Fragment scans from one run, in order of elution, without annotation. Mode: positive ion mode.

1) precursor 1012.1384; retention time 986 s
No.	m/z (Th)	RA %
1	152.0565	53
2	347.0315	9
3	364.0207	6
4	364.0675	100
5	365.0646	17
6	369.0076	10
7	386.0445	6
8	542.0698	5
9	548.0746	6
10	628.4935	6
11	671.0704	8
12	683.3372	7
13	687.0251	9
14	693.0921	6

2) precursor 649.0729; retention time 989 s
No.	m/z (Th)	RA %
1	97.0283	100
2	152.0534	22
3	209.0511	11
4	213.0142	27
5	227.0643	29
6	325.0400	27
7	347.0258	10
8	448.4491	9
9	470.4268	10
10	475.4725	9
11	497.7256	9
12	511.4822	10
13	540.0616	11
14	600.2755	11

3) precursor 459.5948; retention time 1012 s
No.	m/z (Th)	RA %
1	112.0504	20
2	136.0613	44
3	137.0597	6
4	152.0558	100
5	153.0440	9
6	176.9706	7
7	250.0905	7
8	336.8672	6
9	347.0221	15
10	348.0713	11
11	349.0667	9
12	410.4539	7
13	419.8623	7
14	454.2069	8

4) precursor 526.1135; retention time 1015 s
No.	m/z (Th)	RA %
1	136.0599	10
2	152.0552	100
3	153.0593	9
4	164.0554	7
5	176.0571	17
6	176.9915	6
7	192.0999	7
8	278.0843	17
9	291.1239	7
10	296.1021	11
11	314.1104	55
12	315.1082	7
13	411.2236	10
14	462.9597	6

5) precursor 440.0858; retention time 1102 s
No.	m/z (Th)	RA %
1	97.0290	11
2	112.0501	47
3	113.0538	16
4	127.0441	10
5	136.0616	100
6	152.0578	10
7	226.1305	9
8	247.0466	8
9	250.0884	9
10	260.0154	8
11	321.1025	10
12	348.1069	13
13	374.1767	8
14	437.2249	11

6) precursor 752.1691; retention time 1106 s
No.	m/z (Th)	RA %
1	137.0440	20
2	152.0569	39
3	159.0913	13
4	227.0643	21
5	278.0839	9
6	284.1575	10
7	296.1046	12
8	312.1569	9
9	314.1102	100
10	315.1127	10
11	350.1215	9
12	396.1306	12
13	622.0352	22
14	750.1135	10

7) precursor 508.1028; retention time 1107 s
No.	m/z (Th)	RA %
1	136.0618	16
2	152.0580	48
3	153.0652	10
4	174.9990	7
5	230.0681	9
6	241.0677	8
7	249.0430	10
8	278.0873	14
9	296.0978	100
10	297.1005	10
11	298.1145	10
12	314.1092	13
13	386.0513	7
14	445.3445	7

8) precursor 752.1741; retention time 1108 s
No.	m/z (Th)	RA %
1	152.0566	52
2	176.0593	11
3	194.0702	7
4	227.0664	11
5	229.1146	8
6	245.1576	7
7	296.0967	16
8	314.1113	100
9	315.1109	16
10	347.0174	7
11	401.1716	6
12	542.0898	7
13	622.0316	16
14	653.3531	8

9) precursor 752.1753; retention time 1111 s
No.	m/z (Th)	RA %
1	97.0292	7
2	136.0619	13
3	152.0578	69
4	176.0542	10
5	194.0673	12
6	212.1078	8
7	227.0724	10
8	278.0899	13
9	296.1031	9
10	297.9098	8
11	314.1088	100
12	315.1153	20
13	381.2123	8
14	622.0446	20

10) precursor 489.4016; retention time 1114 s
No.	m/z (Th)	RA %
1	110.0608	8
2	152.0588	7
3	154.0711	6
4	180.0644	6
5	182.1005	6
6	187.0771	9
7	230.1150	5
8	304.0512	6
9	328.1296	6
10	426.3368	6
11	444.3479	100
12	445.3483	21
13	446.3507	14
14	489.4081	36

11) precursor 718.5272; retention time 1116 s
No.	m/z (Th)	RA %
1	95.0839	9
2	123.1178	10
3	136.0650	9
4	152.0551	11
5	265.2421	9
6	281.0923	8
7	372.1049	8
8	376.1680	8
9	388.1345	9
10	415.1596	8
11	575.5122	14
12	577.5197	100
13	578.5231	33
14	644.2513	8

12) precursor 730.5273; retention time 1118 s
No.	m/z (Th)	RA %
1	135.1189	10
2	265.2530	9
3	294.2804	9
4	297.1690	6
5	325.2715	9
6	329.0974	6
7	361.1765	5
8	408.2285	6
9	517.1801	5
10	518.5784	5
11	589.5206	100
12	590.5206	29
13	591.5266	12
14	622.0372	6

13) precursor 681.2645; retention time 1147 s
No.	m/z (Th)	RA %
1	122.0241	4
2	123.0392	4
3	239.2463	4
4	266.1108	4
5	337.1053	6
6	345.2794	4
7	436.2974	5
8	545.2723	8
9	591.2801	26
10	592.2828	14
11	622.0370	7
12	635.2674	8
13	636.2602	6
14	681.2712	100

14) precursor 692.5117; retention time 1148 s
No.	m/z (Th)	RA %
1	95.0855	6
2	111.1155	5
3	123.1184	6
4	239.2403	5
5	280.2585	8
6	296.0652	6
7	311.2601	4
8	313.2762	12
9	401.2219	4
10	549.4819	32
11	550.4932	13
12	551.5005	100
13	552.5140	37
14	553.5131	5

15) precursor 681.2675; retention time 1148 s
No.	m/z (Th)	RA %
1	97.0653	6
2	194.1153	6
3	235.1037	5
4	239.1032	4
5	279.0411	5
6	309.1350	6
7	351.2106	6
8	545.2700	5
9	589.2567	4
10	591.2798	17
11	592.2924	5
12	635.2759	6
13	636.2703	8
14	681.2748	100

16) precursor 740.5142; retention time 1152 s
No.	m/z (Th)	RA %
1	120.9665	9
2	164.0092	28
3	247.2017	7
4	255.0199	7
5	265.2567	12
6	287.1047	8
7	299.0581	10
8	308.2899	16
9	388.1729	9
10	577.5229	34
11	599.4977	41
12	603.5257	100
13	697.4849	9
14	740.5228	34

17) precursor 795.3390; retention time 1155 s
No.	m/z (Th)	RA %
1	232.0208	5
2	287.1447	6
3	309.1140	6
4	310.1624	5
5	355.1288	7
6	389.0616	5
7	450.2971	7
8	519.3103	6
9	705.3377	15
10	706.3633	7
11	724.3521	6
12	749.4336	6
13	751.3622	9
14	795.3408	100

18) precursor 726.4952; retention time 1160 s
No.	m/z (Th)	RA %
1	109.0989	5
2	120.9642	12
3	149.1313	5
4	164.0105	10
5	251.2364	4
6	265.2501	9
7	563.5006	8
8	564.5086	4
9	585.4718	10
10	586.4928	8
11	587.5040	5
12	589.5184	100
13	683.4565	7
14	726.4985	8

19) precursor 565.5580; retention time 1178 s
No.	m/z (Th)	RA %
1	123.0809	7
2	136.0910	7
3	203.0589	8
4	281.2954	34
5	282.2805	100
6	283.2765	11
7	299.0081	8
8	299.3046	12
9	300.3035	21
10	309.3307	21
11	310.3087	83
12	311.3141	26
13	327.3346	28
14	565.5569	8

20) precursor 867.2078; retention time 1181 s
No.	m/z (Th)	RA %
1	103.0777	9
2	127.0362	4
3	188.0882	6
4	220.0439	5
5	251.1234	4
6	459.2085	4
7	463.2995	4
8	554.0074	100
9	555.0169	13
10	556.0020	7
11	563.5072	24
12	564.5067	7
13	567.4984	6
14	813.5324	5

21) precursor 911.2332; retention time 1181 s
No.	m/z (Th)	RA %
1	103.0748	19
2	109.1028	9
3	147.1054	9
4	164.9200	10
5	299.0536	9
6	326.0679	9
7	554.0140	100
8	555.0051	15
9	592.5389	11
10	603.5396	9
11	604.5401	11
12	686.0849	10
13	909.6238	13
14	911.2275	16

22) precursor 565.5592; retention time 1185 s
No.	m/z (Th)	RA %
1	109.0631	6
2	202.1181	6
3	229.0495	9
4	281.2946	16
5	282.2772	100
6	283.2810	28
7	299.3192	11
8	309.3270	16
9	310.3094	82
10	311.3118	22
11	327.3362	24
12	328.3372	8
13	477.2125	7
14	563.3962	8

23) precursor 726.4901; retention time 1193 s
No.	m/z (Th)	RA %
1	109.1014	7
2	120.9664	14
3	164.0073	22
4	165.1725	7
5	197.0762	8
6	235.1266	9
7	427.2256	7
8	563.5014	29
9	564.5123	12
10	585.4879	17
11	586.5028	7
12	589.5189	100
13	590.5195	6
14	683.4693	12

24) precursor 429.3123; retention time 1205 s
No.	m/z (Th)	RA %
1	99.0470	34
2	120.9089	23
3	131.0105	24
4	161.0155	32
5	164.9342	25
6	203.1796	25
7	209.9028	24
8	226.1194	27
9	257.1964	23
10	270.0408	24
11	310.1504	24
12	369.2596	29
13	371.1614	36
14	427.2992	100

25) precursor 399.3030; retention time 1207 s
No.	m/z (Th)	RA %
1	152.8723	5
2	166.0845	6
3	197.1260	5
4	206.8981	5
5	209.1121	5
6	219.0578	5
7	291.1760	10
8	299.1595	5
9	336.2262	7
10	339.3240	5
11	343.2295	7
12	397.2297	7
13	397.2925	7
14	399.3057	100

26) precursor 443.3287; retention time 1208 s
No.	m/z (Th)	RA %
1	131.0054	6
2	135.0042	5
3	135.1355	4
4	212.1582	5
5	212.9687	4
6	221.0864	4
7	247.1287	4
8	312.1790	11
9	317.1706	5
10	329.0399	5
11	359.2141	5
12	387.1154	5
13	441.3117	7
14	443.3350	100

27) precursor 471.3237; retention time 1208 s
No.	m/z (Th)	RA %
1	135.0031	8
2	197.0734	8
3	216.9239	12
4	250.0096	7
5	276.1678	8
6	284.0284	6
7	343.1608	7
8	343.2239	8
9	361.0414	7
10	410.3428	6
11	469.1983	7
12	469.2879	7
13	469.3759	7
14	471.3265	100

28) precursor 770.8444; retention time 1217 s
No.	m/z (Th)	RA %
1	158.9643	13
2	216.9213	2
3	226.9507	100
4	227.9545	4
5	294.9370	4
6	362.9274	24
7	430.9138	18
8	498.9013	2

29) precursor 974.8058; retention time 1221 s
No.	m/z (Th)	RA %
1	158.9642	7
2	226.9512	100
3	227.9532	8
4	294.9384	10
5	362.9266	66
6	363.9196	5
7	364.9361	6
8	430.9147	96
9	431.9164	5
10	498.9045	27
11	566.8832	23
12	634.8718	12
13	702.8655	7
14	770.8518	4

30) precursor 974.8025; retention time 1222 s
No.	m/z (Th)	RA %
1	158.9618	9
2	226.9509	100
3	242.9239	6
4	294.9384	21
5	362.9260	60
6	363.9233	5
7	430.9085	91
8	431.9144	5
9	432.9047	5
10	446.8924	5
11	498.8978	27
12	566.8855	31
13	634.8812	7
14	702.8572	8

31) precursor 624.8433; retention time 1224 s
No.	m/z (Th)	RA %
1	158.9637	3
2	216.9235	8
3	218.9185	3
4	226.9512	16
5	477.9883	7
6	540.0059	14
7	558.0168	2
8	622.0256	100
9	623.0287	14

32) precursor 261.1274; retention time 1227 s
No.	m/z (Th)	RA %
1	111.0681	61
2	156.0781	57
3	162.1034	41
4	184.1176	40
5	214.1346	66
6	252.1242	100

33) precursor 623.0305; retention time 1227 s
No.	m/z (Th)	RA %
1	216.9247	25
2	226.9515	35
3	331.9480	17
4	393.9639	12
5	413.9778	13
6	415.9717	14
7	455.9833	16
8	457.9769	11
9	475.9890	20
10	477.9859	27
11	540.0020	80
12	541.0040	15
13	558.0179	25
14	623.0291	100

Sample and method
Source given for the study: Colostethus panamansis
Instrument: maXis
Extract: ethyl acetate
Setting: ventral skin
Medium: R2A broth
Project: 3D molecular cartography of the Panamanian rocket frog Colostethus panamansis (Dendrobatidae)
